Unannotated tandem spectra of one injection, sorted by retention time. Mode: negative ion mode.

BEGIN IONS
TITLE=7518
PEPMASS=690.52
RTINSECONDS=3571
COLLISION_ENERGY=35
286.0338 71
391.2809 100
428.1514 36
523.7547 44
625.9620 47
642.0599 39
644.0217 55
661.4100 57
671.9435 57
672.7693 100
END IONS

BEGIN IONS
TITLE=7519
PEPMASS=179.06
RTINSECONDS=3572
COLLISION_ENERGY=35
87.0374 4
88.9179 32
112.9407 14
124.9661 3
130.8633 48
134.8662 23
142.9973 52
150.9047 7
161.1447 32
164.0456 100
END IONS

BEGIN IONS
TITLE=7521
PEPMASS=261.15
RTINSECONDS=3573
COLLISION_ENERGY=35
243.1310 100
245.2187 4
END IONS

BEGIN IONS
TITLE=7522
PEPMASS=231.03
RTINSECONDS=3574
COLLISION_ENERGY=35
79.9969 5
80.9263 8
151.0266 100
184.8238 2
186.9210 4
194.9786 3
199.1099 2
213.1807 7
END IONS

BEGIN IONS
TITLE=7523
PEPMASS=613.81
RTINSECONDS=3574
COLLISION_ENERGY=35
443.2985 13
515.9870 14
527.8350 19
546.1645 16
568.0247 12
575.0728 24
582.4725 22
594.1417 19
595.2670 100
596.2145 31
END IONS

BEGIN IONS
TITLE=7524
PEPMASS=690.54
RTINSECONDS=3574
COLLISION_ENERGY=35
301.1194 11
565.0015 21
582.5572 24
619.4791 34
636.4293 21
644.9059 14
646.4759 100
647.1950 18
671.5629 35
673.0900 29
END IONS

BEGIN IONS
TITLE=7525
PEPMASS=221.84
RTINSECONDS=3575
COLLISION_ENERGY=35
88.9854 7
128.8706 4
130.9957 4
163.0982 3
174.9802 8
178.0862 8
179.0836 10
191.0718 7
203.8305 100
204.9968 10
END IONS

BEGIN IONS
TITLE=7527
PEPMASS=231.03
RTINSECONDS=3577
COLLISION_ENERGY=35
79.8733 8
151.0317 100
158.8526 2
185.1494 2
186.9759 3
213.0485 7
END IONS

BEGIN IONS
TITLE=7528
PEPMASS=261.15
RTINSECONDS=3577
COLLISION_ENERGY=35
243.1875 100
245.2185 3
END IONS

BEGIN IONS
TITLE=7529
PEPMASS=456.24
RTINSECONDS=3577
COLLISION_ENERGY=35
202.9866 3
325.1639 3
342.8831 3
396.3207 100
410.3340 3
418.3169 5
420.1573 12
421.1524 6
437.6505 9
439.2507 5
END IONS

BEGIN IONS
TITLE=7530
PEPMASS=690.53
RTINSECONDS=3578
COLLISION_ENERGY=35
270.0539 24
520.3849 32
638.9145 23
644.2775 25
647.3811 27
654.4971 34
662.7450 20
668.6188 69
672.0810 100
673.0338 19
END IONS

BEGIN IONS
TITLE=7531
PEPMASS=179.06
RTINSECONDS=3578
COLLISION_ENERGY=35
70.9285 43
100.9174 11
106.9088 23
119.0746 20
131.0667 31
134.8667 78
143.0089 95
151.0170 47
161.0286 87
163.9608 100
END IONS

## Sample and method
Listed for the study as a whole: food metagenome, blank sample
Mass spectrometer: LTQ-FT (Thermo Fisher Scientific)
Sample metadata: food: Yogurt; organism: food metagenome
Data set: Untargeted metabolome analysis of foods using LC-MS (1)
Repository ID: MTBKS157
